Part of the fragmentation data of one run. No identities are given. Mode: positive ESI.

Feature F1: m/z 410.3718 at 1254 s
m/z;интенсивность
140.1035;408
336.2518;795
350.3169;1075
351.2914;718
352.3810;7231
354.2607;493
364.4311;710
365.3135;445
368.9084;1252
374.3077;1487
378.3063;575
391.2827;1379
392.3457;9999
393.3478;3596

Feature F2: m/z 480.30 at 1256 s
m/z;интенсивность
104.1133;213
209.2029;443
255.1336;1451
339.3148;2644
419.4036;294
424.3588;254
461.4868;396
462.3690;9999
463.3334;5019
471.9623;218

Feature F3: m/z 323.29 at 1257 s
m/z;интенсивность
123.1312;1341
151.1582;531
163.1167;480
165.1566;866
179.1792;662
239.1833;473
247.2932;501
253.2271;526
265.3077;2429
267.2045;752
281.3049;519
287.3351;1872
305.2764;9999
323.2900;2441

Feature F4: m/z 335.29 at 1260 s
m/z;интенсивность
81.0332;763
109.0665;624
123.0956;1100
179.1261;937
193.2153;670
223.1388;742
233.2008;618
237.2206;706
265.2933;705
279.2540;788
289.3432;803
299.2730;1878
307.2770;651
317.2684;9999

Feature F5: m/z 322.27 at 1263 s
m/z;интенсивность
149.1812;630
191.1916;594
194.1952;610
196.2418;759
220.1510;1726
252.3040;797
263.1663;677
280.2372;631
286.2836;1231
287.2318;990
294.2762;576
303.2907;752
304.3146;9999
305.2133;3791

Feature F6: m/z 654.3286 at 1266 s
m/z;интенсивность
132.1447;663
155.1191;767
253.0709;658
288.0795;724
302.1535;688
308.2665;730
344.0791;726
393.0828;1571
418.4036;673
421.9558;735
450.7009;746
525.1734;3676
581.2408;9999
637.3005;3498

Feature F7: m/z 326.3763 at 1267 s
m/z;интенсивность
266.2835;62
267.2672;257
284.2942;54
298.3092;1959
326.3768;9999

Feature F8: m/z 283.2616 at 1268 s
m/z;интенсивность
123.0810;771
137.1640;819
151.1221;489
157.1107;538
177.1316;495
183.1605;1689
185.1604;586
199.1430;713
207.1963;583
213.1354;797
227.1540;810
247.2662;3562
265.2429;9999
266.2298;556

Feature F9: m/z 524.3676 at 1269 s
m/z;интенсивность
184.0732;2773
239.0312;290
413.0503;233
469.1024;9999
469.8972;210
506.3625;6928
507.3651;507

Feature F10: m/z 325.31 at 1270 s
m/z;интенсивность
109.0800;1507
111.1104;607
123.1147;2490
137.1651;1363
151.1309;1474
165.1491;2328
179.2261;932
191.2014;782
205.2074;686
269.1448;874
289.2925;4065
293.2638;635
298.3177;1306
307.2822;9999

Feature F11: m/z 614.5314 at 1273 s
m/z;интенсивность
140.1228;421
363.3017;290
460.4152;1074
475.4079;3376
502.4464;9999
503.4027;355
597.4728;301
599.5515;298

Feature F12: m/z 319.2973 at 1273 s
m/z;интенсивность
95.0848;1265
97.1004;244
107.0849;204
109.1005;1296
121.1005;442
123.1162;954
135.1162;460
137.1318;590
149.1319;292
151.1474;420
161.1318;217
165.1630;212
301.2875;1452
319.2977;9999

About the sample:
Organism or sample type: Homo sapiens
Instrument: LTQ Orbitrap Velos
This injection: material: primary human microvascular endothelial cells; treatment: mock infection; extract: MPLEx chloroform phase (lipids); time: 0 h; method: lipidomics, positive mode, HSS T3 column, LTQ Orbitrap Velos
Study: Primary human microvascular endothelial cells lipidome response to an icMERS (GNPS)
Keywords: omics, lipidomics, MERS-CoV
